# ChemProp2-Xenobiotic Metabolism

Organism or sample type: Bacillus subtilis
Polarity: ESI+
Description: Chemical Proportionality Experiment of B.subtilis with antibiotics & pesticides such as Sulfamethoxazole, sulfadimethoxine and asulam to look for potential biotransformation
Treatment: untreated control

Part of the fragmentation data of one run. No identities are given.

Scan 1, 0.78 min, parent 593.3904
58.013[29]
64.949[33]
74.097[999]
86.021[27]
147.185[115]
175.812[34]
183.162[531]
185.159[134]

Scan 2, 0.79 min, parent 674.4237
74.097[999]
147.185[155]
153.185[37]
183.163[799]
185.159[151]
218.011[188]
218.036[92]
265.979[40]
303.340[58]
357.974[45]
512.278[40]
647.028[40]
651.919[38]

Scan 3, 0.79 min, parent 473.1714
84.960[694]
102.971[104]
177.101[49]
195.113[36]
224.002[23]
279.062[99]
291.045[43]
293.061[54]
297.076[999]
315.086[365]
316.082[20]
320.093[51]
321.056[326]
348.102[45]
445.156[576]

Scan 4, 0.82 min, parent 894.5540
74.097[843]
147.186[190]
183.162[999]
184.167[41]
185.159[335]
187.949[42]
221.880[100]
240.906[40]
256.828[49]
292.227[71]
294.226[49]
401.295[231]
403.292[273]
405.286[62]
525.536[40]
809.334[40]

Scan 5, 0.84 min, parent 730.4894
74.097[999]
147.186[142]
183.162[873]
185.160[158]
292.229[44]
294.225[26]

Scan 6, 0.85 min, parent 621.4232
74.097[999]
147.186[80]
183.162[551]
185.160[118]

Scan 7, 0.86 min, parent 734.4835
57.058[29]
74.097[999]
89.957[25]
110.975[29]
138.073[25]
147.185[104]
149.855[25]
183.162[547]
184.165[54]
185.159[509]
294.222[32]

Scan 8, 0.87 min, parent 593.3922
74.097[999]
91.058[48]
92.020[45]
147.185[78]
169.873[50]
182.992[42]
183.163[531]
185.159[140]
217.215[234]
217.242[189]
294.824[47]
303.325[82]
307.815[47]
428.513[53]

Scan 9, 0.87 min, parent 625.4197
74.097[999]
75.101[38]
147.186[65]
153.092[38]
183.162[295]
185.160[345]
292.337[43]
303.339[54]
373.162[34]
520.756[43]

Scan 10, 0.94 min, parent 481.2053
100.955[52]
115.079[54]
146.061[245]
188.071[999]
189.074[166]
205.097[139]
233.979[62]

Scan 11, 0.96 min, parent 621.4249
74.097[999]
75.075[22]
147.186[103]
183.163[519]
185.159[142]
292.230[29]
395.751[25]
513.288[23]
559.972[27]

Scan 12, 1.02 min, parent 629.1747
70.066[35]
204.998[54]
232.997[22]
235.019[53]
246.025[21]
272.004[49]
303.342[26]
323.049[79]
339.043[20]
341.061[298]
358.075[24]
359.072[999]
369.056[281]
583.165[74]
601.177[186]

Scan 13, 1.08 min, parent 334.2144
57.071[101]
74.097[999]
197.128[148]
261.126[31]
303.339[24]

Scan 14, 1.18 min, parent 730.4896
74.097[999]
147.186[145]
183.162[924]
185.159[183]
292.228[37]
294.225[26]
401.292[25]
403.290[21]

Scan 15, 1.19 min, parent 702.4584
58.932[36]
74.097[999]
76.940[39]
147.185[156]
183.162[874]
185.158[155]
267.940[37]
292.227[42]
401.296[31]
588.791[33]

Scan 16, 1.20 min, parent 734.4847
74.097[999]
75.100[32]
147.186[118]
183.163[411]
184.166[24]
185.159[482]
294.225[37]
296.222[24]
390.325[22]
448.850[22]
730.093[20]

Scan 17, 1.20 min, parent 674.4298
74.097[999]
128.987[58]
147.185[90]
170.896[73]
183.162[882]
185.160[110]
392.303[53]

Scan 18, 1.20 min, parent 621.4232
74.097[999]
147.186[91]
183.162[561]
185.159[131]

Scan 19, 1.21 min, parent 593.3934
74.097[999]
145.135[48]
147.186[91]
183.162[408]
185.159[117]
291.132[42]
408.215[50]
458.840[45]

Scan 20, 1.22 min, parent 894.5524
74.097[860]
80.954[52]
114.014[57]
147.186[168]
183.163[999]
185.160[343]
221.049[91]
221.074[96]
292.227[93]
303.321[79]
310.228[59]
401.293[183]
403.292[293]
405.288[58]
521.397[55]
525.861[62]
526.572[69]
576.325[59]
691.740[54]

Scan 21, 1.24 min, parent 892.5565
66.018[41]
74.097[649]
147.185[171]
183.162[999]
185.159[63]
209.116[51]
219.924[162]
292.228[70]
303.329[56]
303.719[55]
401.294[249]
403.290[157]
463.769[54]

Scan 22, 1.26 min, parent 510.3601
59.011[39]
61.986[36]
74.097[999]
83.926[44]
87.918[51]
147.187[65]
183.162[324]
204.055[40]
355.952[49]
499.170[44]

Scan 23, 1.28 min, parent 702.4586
74.097[999]
147.186[157]
183.162[867]
185.159[171]
193.247[26]
292.226[50]

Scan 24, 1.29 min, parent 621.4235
74.097[999]
147.186[104]
183.162[518]
185.160[124]

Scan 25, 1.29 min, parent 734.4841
74.097[999]
147.186[130]
183.162[592]
184.166[29]
185.159[531]
186.160[25]
294.225[53]

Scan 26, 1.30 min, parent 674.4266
74.097[999]
147.185[113]
150.172[35]
183.162[714]
185.159[168]
205.856[37]
214.848[37]
411.335[38]

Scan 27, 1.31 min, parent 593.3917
74.097[999]
147.186[94]
183.162[613]
185.159[150]
219.946[127]
219.969[60]
416.682[39]

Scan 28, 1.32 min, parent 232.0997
70.066[38]
86.061[124]
91.054[27]
111.092[21]
113.071[38]
114.074[24]
121.065[41]
125.071[33]
126.075[50]
131.069[24]
147.063[27]
154.105[26]
156.121[26]
158.097[45]
159.100[189]
169.084[46]
174.128[41]
181.097[114]
182.101[999]
183.113[34]
184.119[213]
189.074[46]
215.087[42]

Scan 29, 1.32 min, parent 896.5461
74.097[999]
147.185[163]
183.163[942]
185.160[504]
213.951[62]
294.225[105]
402.453[54]
403.293[342]
405.291[108]

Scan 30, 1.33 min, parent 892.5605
74.097[784]
147.186[137]
149.859[37]
159.796[52]
183.162[999]
185.159[148]
292.229[118]
401.295[245]
403.290[147]

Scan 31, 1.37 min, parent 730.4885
74.097[999]
147.186[141]
183.162[973]
185.159[182]
292.227[52]
401.293[20]
403.291[25]

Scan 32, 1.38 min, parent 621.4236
74.097[999]
147.185[106]
183.162[566]
185.159[153]

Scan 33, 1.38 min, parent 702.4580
74.097[999]
88.874[41]
147.186[184]
183.163[786]
185.160[230]
292.230[52]
303.318[54]
580.013[42]
591.515[43]

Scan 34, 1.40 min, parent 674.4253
74.097[999]
147.185[155]
183.162[823]
185.161[132]
421.897[62]

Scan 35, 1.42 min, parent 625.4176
74.097[999]
118.124[31]
129.891[32]
147.186[84]
183.163[226]
185.159[291]
220.962[124]
252.230[35]
426.094[38]
491.267[36]

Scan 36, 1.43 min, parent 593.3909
50.982[44]
72.894[50]
74.097[999]
108.042[47]
183.162[571]
185.159[140]
271.219[44]
579.062[54]

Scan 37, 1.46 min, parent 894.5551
74.097[775]
100.048[41]
147.186[163]
183.162[999]
185.159[311]
238.988[43]
292.228[69]
294.224[46]
401.294[115]
403.291[210]
550.654[40]

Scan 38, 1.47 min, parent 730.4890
74.097[999]
147.186[132]
183.162[940]
185.159[156]
292.229[41]
294.227[21]
401.296[24]
403.292[26]

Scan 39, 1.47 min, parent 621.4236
74.097[999]
147.186[108]
183.162[550]
185.159[140]

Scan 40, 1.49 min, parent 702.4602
74.097[999]
147.185[125]
149.029[35]
183.162[895]
185.159[206]
321.041[44]
373.187[39]
595.986[44]
652.796[41]

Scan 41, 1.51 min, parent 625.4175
74.097[999]
109.053[23]
135.072[20]
147.186[95]
183.163[236]
184.165[24]
185.159[348]
242.065[22]

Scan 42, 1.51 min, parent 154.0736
70.066[912]
98.048[43]
112.027[91]
112.095[20]
125.072[24]
125.116[74]
126.043[21]
126.079[79]
126.092[26]
127.131[36]
137.071[46]
154.074[999]

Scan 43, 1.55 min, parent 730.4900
74.097[999]
147.186[144]
183.162[919]
185.159[166]
211.144[37]
292.228[55]
294.226[21]
401.294[28]
403.292[27]
519.185[27]
520.189[61]

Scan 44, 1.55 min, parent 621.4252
74.097[999]
147.186[105]
183.162[509]
185.159[131]

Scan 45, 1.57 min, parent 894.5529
74.097[897]
131.035[30]
143.020[32]
147.186[163]
157.061[35]
183.162[999]
185.160[306]
188.104[33]
218.831[34]
292.228[67]
294.226[41]
401.293[126]
403.291[270]
405.291[53]
598.387[34]

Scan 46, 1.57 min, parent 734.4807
74.097[999]
75.100[33]
147.186[108]
183.162[500]
184.165[39]
185.159[443]
294.225[38]
405.290[22]

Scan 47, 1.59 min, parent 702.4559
74.097[999]
133.084[28]
135.007[27]
147.185[138]
158.150[31]
183.162[864]
185.159[134]
292.227[45]
630.056[31]

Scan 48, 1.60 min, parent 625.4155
74.097[999]
75.100[35]
76.030[33]
141.819[32]
147.185[132]
183.162[274]
185.159[331]
220.180[68]
268.949[38]
469.380[39]
479.250[37]
502.127[39]

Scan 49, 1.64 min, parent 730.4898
74.097[999]
147.186[137]
183.162[941]
185.159[180]
211.144[26]
217.232[35]
292.228[46]
294.226[25]
401.296[28]
403.291[28]
520.188[44]

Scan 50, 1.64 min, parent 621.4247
74.097[999]
147.186[86]
183.162[514]
185.159[122]

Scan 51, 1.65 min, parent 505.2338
84.960[710]
102.971[86]
120.981[30]
267.102[37]
285.112[343]
295.097[100]
303.123[255]
313.107[999]
331.118[417]
336.124[73]
